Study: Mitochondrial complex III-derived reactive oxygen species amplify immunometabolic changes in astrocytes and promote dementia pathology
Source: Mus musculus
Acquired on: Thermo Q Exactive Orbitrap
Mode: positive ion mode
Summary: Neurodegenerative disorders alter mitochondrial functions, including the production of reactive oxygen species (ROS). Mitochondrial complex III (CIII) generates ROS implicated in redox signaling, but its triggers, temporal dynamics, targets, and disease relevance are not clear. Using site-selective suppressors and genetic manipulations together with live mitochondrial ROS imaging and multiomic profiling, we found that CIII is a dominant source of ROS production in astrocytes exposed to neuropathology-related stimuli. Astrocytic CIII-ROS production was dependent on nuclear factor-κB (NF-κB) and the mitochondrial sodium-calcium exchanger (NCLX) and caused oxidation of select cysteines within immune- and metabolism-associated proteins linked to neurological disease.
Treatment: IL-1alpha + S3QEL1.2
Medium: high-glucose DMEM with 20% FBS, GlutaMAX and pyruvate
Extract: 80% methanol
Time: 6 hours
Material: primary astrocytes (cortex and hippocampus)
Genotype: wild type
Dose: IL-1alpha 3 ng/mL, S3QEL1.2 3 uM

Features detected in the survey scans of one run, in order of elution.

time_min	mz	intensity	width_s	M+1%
11.19	86.096	2.4e5	15	-
11.19	173.092	1.6e5	5	-
11.19	218.113	1.4e5	11	-
11.19	208.075	1.4e5	29	-
11.19	124.024	1.3e5	14	-
11.19	459.184	1.1e5	8	-
11.19	181.028	1.0e5	7	-
11.19	265.111	8.2e4	5	-
11.19	732.553	3.8e4	12	-
11.21	798.240	2.8e5	9	-
11.21	813.683	9.4e4	23	-
11.21	390.081	3.8e4	11	-
11.23	820.218	2.6e5	12	27
11.23	307.100	2.2e5	11	-
11.23	463.125	1.4e5	8	-
11.23	529.112	1.2e5	13	-
11.23	184.140	8.1e4	8	-
11.23	172.152	6.0e4	8	-
11.23	515.136	3.8e4	9	-
11.23	266.063	3.5e4	13	-
11.25	76.021	2.0e5	13	-
11.25	366.144	2.0e5	15	-
11.25	557.131	8.4e4	13	-
11.25	142.032	6.8e4	14	-
11.25	842.197	3.6e4	7	-
11.27	307.083	2.6e5	12	-
11.27	162.022	2.1e5	11	-
11.27	77.021	2.1e5	15	-
11.27	735.571	9.0e4	51	-
11.27	251.051	8.2e4	12	-
11.27	275.111	6.3e4	11	-
11.27	326.126	3.6e4	14	-
11.27	136.112	3.6e4	8	-
11.27	226.082	3.3e4	6	-
11.29	245.059	1.3e5	13	-
11.29	291.064	1.2e5	11	-
11.29	386.112	1.1e5	8	-
11.29	334.124	1.1e5	13	-
11.29	366.096	1.1e5	14	-
11.29	922.257	1.0e5	7	-
11.29	97.076	8.2e4	83	-
11.29	237.196	8.1e4	7	-
11.29	330.062	7.2e4	11	-
11.29	153.065	5.3e4	8	-
11.29	137.082	3.4e4	11	-
11.29	134.081	2.8e4	15	-
11.31	489.195	2.5e5	12	-
11.31	519.178	2.4e5	14	30
11.31	326.107	1.6e5	11	-
11.31	386.068	1.2e5	14	-
11.31	308.062	1.1e5	13	-
11.31	290.079	1.0e5	8	-
11.31	159.157	1.0e5	415	-
11.31	511.177	9.6e4	11	-
11.31	178.071	7.4e4	9	-
11.31	288.118	6.4e4	13	-
11.31	551.123	5.7e4	11	-
11.31	259.190	3.5e4	7	-
11.31	82.048	3.2e4	14	-
11.33	659.138	1.7e5	13	-
11.33	76.020	7.9e4	18	-
11.33	653.129	7.8e4	5	-
11.33	731.604	7.3e4	13	-
11.33	151.086	6.1e4	9	-
11.35	613.213	3.6e5	9	31
11.35	97.040	1.2e5	292	-
11.35	518.129	8.4e4	7	-
11.35	186.052	7.1e4	11	-
11.35	127.086	7.0e4	19	-
11.35	112.075	3.4e4	6	-
11.37	247.166	3.4e5	287	-
11.37	556.191	3.2e5	8	-
11.37	760.584	2.7e5	84	-
11.37	344.085	2.1e5	11	-
11.37	635.195	1.8e5	9	-
11.37	734.568	1.7e5	51	-
11.37	450.157	1.5e5	12	-
11.37	175.082	1.5e5	8	-
11.37	227.060	6.6e4	23	-
11.37	220.081	3.6e4	12	-
11.37	155.010	3.5e4	7	-
11.37	357.122	3.5e4	9	-
11.39	477.113	2.7e5	13	-
11.39	148.047	2.1e5	14	-
11.39	432.173	1.4e5	12	-
11.39	184.180	1.3e5	33	-
11.39	353.108	1.2e5	13	-
11.39	499.094	1.1e5	8	-
11.39	177.087	1.1e5	12	-
11.39	181.163	3.8e4	8	-
11.39	265.102	3.5e4	6	-
11.41	352.054	3.0e5	23	-
11.41	148.041	2.7e5	8	-
11.41	130.044	2.7e5	9	-
11.41	454.156	1.3e5	8	-
11.41	464.135	1.2e5	9	-
11.41	232.081	9.9e4	12	-
11.41	250.105	9.9e4	12	-
11.41	284.032	9.1e4	19	-
11.41	374.036	8.4e4	8	-
11.41	788.614	7.7e4	15	-
11.41	418.130	7.3e4	8	-
11.41	153.051	6.3e4	70	-
11.41	345.105	3.7e4	7	-
11.43	189.087	3.0e5	14	-
11.43	287.063	1.4e5	13	-
11.43	359.148	1.2e5	12	-
11.43	106.086	7.9e4	7	-
11.43	158.096	6.9e4	112	-
11.43	139.086	6.5e4	43	-
11.43	260.074	4.2e4	8	-
11.45	172.060	2.4e5	12	-
11.45	226.037	2.3e5	15	-
11.45	85.048	2.1e5	9	-
11.45	339.064	1.9e5	13	-
11.45	768.121	1.9e5	14	-
11.45	275.171	1.5e5	17	-
11.45	252.082	1.3e5	15	-
11.45	131.047	1.3e5	13	-
11.45	195.122	8.1e4	9	-
11.45	206.048	7.3e4	15	-
11.45	112.039	4.1e4	12	-
11.45	103.062	4.1e4	6	-
11.47	145.069	4.0e5	5	-
11.47	170.042	3.7e5	12	-
11.47	295.113	3.6e5	11	-
11.47	162.067	3.0e5	9	-
11.47	290.170	1.8e5	13	-
11.47	170.096	1.6e5	400	-
11.47	234.144	1.6e5	14	-
11.47	761.587	1.4e5	56	26
11.47	303.177	1.3e5	9	-
11.47	151.096	1.3e5	48	-
11.47	157.074	1.2e5	42	-
11.47	75.031	9.3e4	5	-
11.47	168.032	9.1e4	13	-
11.47	478.115	8.5e4	13	-
11.47	810.597	8.4e4	11	-
11.47	211.056	8.1e4	5	-
11.47	324.085	7.5e4	7	-
11.47	186.016	6.9e4	8	-
11.47	215.157	3.5e4	33	-
11.49	282.118	4.2e5	13	-
11.49	98.060	3.7e5	6	-
11.49	595.158	2.9e5	11	26
11.49	110.071	2.9e5	24	-
11.49	617.140	2.0e5	11	19
11.49	332.095	1.3e5	4	-
11.49	703.573	1.2e5	12	-
11.49	279.154	1.1e5	7	-
11.49	195.088	7.9e4	15	-
11.49	289.161	7.4e4	12	-
11.49	339.077	6.9e4	14	-
11.49	387.094	6.6e4	7	-
11.49	306.075	6.4e4	7	-
11.51	148.070	3.7e5	15	-
11.51	148.049	3.1e5	13	-
11.51	304.099	2.6e5	12	-
11.51	365.104	2.2e5	12	-
11.51	261.155	1.9e5	9	-
11.51	310.112	1.7e5	9	-
11.51	270.064	1.6e5	12	-
11.51	493.122	1.1e5	13	-
11.51	148.037	1.0e5	14	-
11.51	230.051	1.0e5	15	-
11.51	85.028	9.3e4	9	-
11.51	331.110	9.2e4	8	-
11.51	274.103	7.6e4	23	-
11.51	132.056	7.2e4	15	-
11.51	111.044	7.2e4	42	-
11.51	515.104	6.9e4	8	-
11.51	491.129	6.8e4	12	-
11.51	326.030	6.7e4	7	-
11.51	186.185	6.6e4	40	-
11.51	142.086	6.3e4	73	-
11.51	130.058	3.6e4	11	-
11.51	786.598	3.5e4	15	-
11.53	285.119	2.2e5	13	-
11.53	436.143	1.6e5	10	-
11.53	166.097	1.3e5	250	-
11.53	274.212	1.2e5	13	-
11.53	639.120	1.2e5	9	-
11.53	169.058	1.0e5	20	-
11.53	353.080	9.9e4	8	-
11.53	323.181	8.5e4	15	-
11.53	370.003	7.8e4	8	-
11.53	333.096	7.3e4	10	-
11.53	296.106	6.7e4	10	-
11.53	348.070	5.9e4	29	-
11.53	457.096	5.3e4	7	-
11.55	449.143	3.9e5	11	14
11.55	332.038	2.6e5	11	-
11.55	367.123	1.1e5	8	-
11.55	414.160	1.0e5	10	-
11.55	324.128	8.7e4	7	-
11.55	353.093	7.1e4	8	-
11.55	429.075	6.9e4	13	-
11.55	480.140	6.2e4	5	-
11.55	218.150	6.1e4	17	-
11.55	194.048	5.1e4	8	-
11.57	206.040	2.8e5	12	-
11.57	145.049	1.6e5	11	-
11.57	373.163	8.7e4	10	-
11.57	471.125	7.3e4	8	-
11.57	153.066	5.4e4	366	-
11.57	248.169	5.3e4	51	-
11.59	163.073	3.5e5	14	-
11.59	489.114	2.2e5	11	24
11.59	345.114	2.1e5	10	-
11.59	200.032	2.0e5	11	-
11.59	240.053	9.5e4	12	-
11.59	345.126	9.2e4	8	-
11.59	169.133	7.0e4	29	-
11.59	148.108	5.8e4	5	-
11.59	274.068	4.5e4	12	-
11.61	323.144	1.3e5	10	-
11.61	304.016	9.7e4	11	-
11.61	144.059	9.1e4	7	-
11.61	511.096	6.9e4	7	-
11.61	347.228	6.3e4	13	-
11.61	443.090	6.0e4	6	-
11.61	166.047	5.6e4	13	-
11.61	464.047	5.4e4	8	-
11.61	185.165	5.3e4	13	-
11.63	194.117	2.5e5	409	-
11.63	99.055	9.4e4	58	-
11.63	318.032	8.9e4	11	-
11.63	127.050	5.5e4	142	-
11.63	361.058	4.5e4	12	-
11.63	730.236	4.1e4	19	-
11.65	303.067	1.9e5	12	-
11.65	271.103	1.8e5	24	-
11.65	156.964	1.7e5	12	-
11.65	134.039	1.5e5	11	-
11.65	325.049	9.1e4	14	-
11.65	311.982	5.9e4	8	-
11.65	225.084	4.9e4	11	-
11.65	149.080	4.6e4	32	-
11.65	172.116	4.5e4	58	-
11.65	290.001	4.3e4	8	-
11.65	207.124	3.8e4	7	-
11.65	204.123	3.5e4	14	-
11.67	134.049	1.5e5	12	-
11.67	293.084	1.3e5	12	-
11.67	142.948	1.1e5	23	-
11.67	318.047	6.8e4	8	-
11.67	415.059	6.5e4	7	-
11.67	333.027	6.3e4	7	-
11.67	421.111	5.0e4	7	-
11.67	188.091	3.7e4	20	-
11.67	81.033	3.6e4	7	-
11.67	436.105	3.5e4	8	-
11.69	175.071	3.9e5	14	-
11.69	273.119	2.9e5	14	-
11.69	311.033	1.6e5	10	-
11.69	132.065	1.2e5	50	-
11.69	291.129	1.2e5	11	-
11.69	401.044	1.1e5	8	-
11.69	115.050	6.8e4	10	-
11.69	262.151	6.7e4	15	-
11.69	238.067	5.7e4	8	-
11.69	532.187	4.7e4	10	-
11.69	151.086	3.4e4	13	-
11.69	387.028	3.3e4	7	-
11.71	74.024	3.2e5	13	-
11.71	289.051	2.4e5	10	15
11.71	190.071	1.3e5	12	-
11.71	314.074	1.2e5	11	-
11.71	129.066	1.0e5	22	-
11.71	422.088	1.0e5	7	-
11.71	156.026	7.9e4	7	-
11.71	498.219	6.8e4	12	-
11.71	216.035	6.5e4	13	-
11.71	233.076	6.2e4	10	-
11.71	263.123	6.1e4	12	-
11.71	193.982	6.1e4	11	-
11.71	463.097	5.7e4	6	-
11.71	94.052	5.3e4	91	-
11.71	147.082	5.1e4	22	-
11.71	230.140	4.6e4	193	-
11.71	125.107	4.5e4	359	-
11.71	172.097	4.5e4	359	-
11.71	328.125	4.3e4	11	-
11.71	318.202	4.2e4	13	-
11.71	309.033	4.1e4	7	-
11.71	438.219	4.0e4	10	-
11.71	164.070	3.3e4	246	-
11.71	224.128	3.2e4	10	-
11.73	219.097	3.7e5	12	-
11.73	232.140	2.3e5	18	-
11.73	436.121	1.1e5	11	-
11.73	431.008	7.4e4	6	-
11.73	241.079	7.1e4	8	-
11.73	212.022	6.1e4	11	-
11.73	290.134	5.4e4	21	-
11.73	277.116	5.3e4	11	-
11.73	257.061	4.7e4	11	-
11.73	120.056	4.4e4	281	-
11.75	204.086	2.0e5	15	-
11.75	422.105	1.5e5	12	-
11.75	212.053	9.5e4	13	-
11.75	324.045	7.1e4	19	-
11.75	452.054	4.9e4	6	-
11.75	416.993	4.6e4	7	-
11.75	422.126	4.3e4	8	-
11.75	117.037	4.1e4	8	-
11.77	103.086	3.8e5	70	-
11.77	249.054	2.8e5	13	-
11.77	272.089	1.3e5	16	-
11.77	527.158	1.0e5	19	-
11.77	285.069	6.9e4	12	-
11.77	469.115	6.0e4	6	-
11.77	522.202	5.6e4	28	-
11.77	263.087	5.0e4	9	-
11.77	247.128	4.3e4	7	-
11.77	99.075	4.2e4	37	-
11.77	430.059	4.2e4	6	-
11.77	218.124	3.9e4	10	-
11.77	138.066	3.2e4	40	-
11.79	571.080	1.5e5	9	-
11.79	319.016	1.3e5	12	-
11.79	128.107	7.1e4	364	-
11.79	593.061	7.0e4	7	-
11.79	480.100	6.5e4	12	-
11.79	118.082	6.3e4	44	-
11.79	156.070	5.4e4	20	-
11.79	147.070	4.5e4	23	-
11.79	268.092	4.3e4	7	-
11.79	243.038	4.0e4	6	-
11.79	238.017	4.0e4	6	-
11.79	338.060	3.9e4	10	-
11.81	204.134	4.1e5	16	-
11.81	227.064	2.5e5	10	-
11.81	336.077	1.5e5	10	-
11.81	142.050	1.1e5	16	-
11.81	113.000	9.1e4	16	-
11.81	154.026	5.8e4	7	-
11.81	375.011	5.1e4	7	-
11.81	139.011	3.5e4	11	-
11.81	280.102	3.3e4	17	-
11.81	125.090	3.3e4	34	-
11.81	165.066	3.3e4	7	-
11.81	238.092	3.3e4	28	-
11.81	102.066	3.1e4	140	-
11.83	177.062	3.6e5	13	-
11.83	188.055	1.9e5	12	-
11.83	438.100	1.6e5	9	-
11.83	215.017	1.2e5	16	-
11.83	208.019	6.6e4	11	-
11.83	134.056	6.1e4	15	-
11.83	353.029	5.3e4	6	-
11.83	460.035	3.9e4	5	-
11.83	156.071	3.9e4	17	-
11.83	350.093	3.2e4	10	-
11.85	146.045	2.9e5	12	-
11.85	384.114	2.8e5	13	12
11.85	118.050	2.4e5	13	-
11.85	226.082	2.2e5	13	-
11.85	100.039	1.4e5	13	-
11.85	184.045	5.4e4	46	-
11.85	156.083	5.1e4	15	-
11.85	147.083	4.2e4	23	-
11.85	477.084	3.7e4	7	-
11.85	270.148	3.2e4	26	-
11.85	210.043	3.2e4	6	-
11.87	416.071	3.2e5	10	11
11.87	190.107	2.9e5	77	-
11.87	86.060	1.7e5	69	-
11.87	438.053	1.5e5	10	-
11.87	319.161	9.9e4	13	-
11.87	366.087	6.8e4	10	-
11.87	469.048	6.2e4	10	-
11.87	206.654	5.7e4	28	-
11.87	332.095	5.0e4	10	-
11.87	156.082	4.3e4	28	-
11.87	152.082	3.9e4	48	-
11.87	150.112	3.9e4	353	-
11.89	233.149	3.4e5	12	-
11.89	292.102	2.8e5	12	-
11.89	190.118	9.9e4	12	-
11.89	290.084	7.8e4	17	-
11.89	120.966	4.6e4	12	-
11.89	281.029	4.2e4	10	-
11.89	557.090	3.8e4	6	-
11.89	198.097	3.8e4	15	-
11.89	190.082	3.7e4	10	-
11.89	147.071	3.5e4	6	-
11.89	378.069	2.8e4	7	-
11.91	203.052	3.9e5	11	-
11.91	262.103	3.1e5	20	15
11.91	205.035	2.7e5	15	-
11.91	263.061	2.6e5	16	-
11.91	244.079	2.5e5	11	-
11.91	147.113	2.4e5	43	-
11.91	178.071	1.8e5	13	-
11.91	318.129	1.2e5	52	-
11.91	467.126	1.0e5	11	-
11.91	299.121	8.3e4	12	-
11.91	282.034	8.0e4	15	-
11.91	250.051	8.0e4	21	-
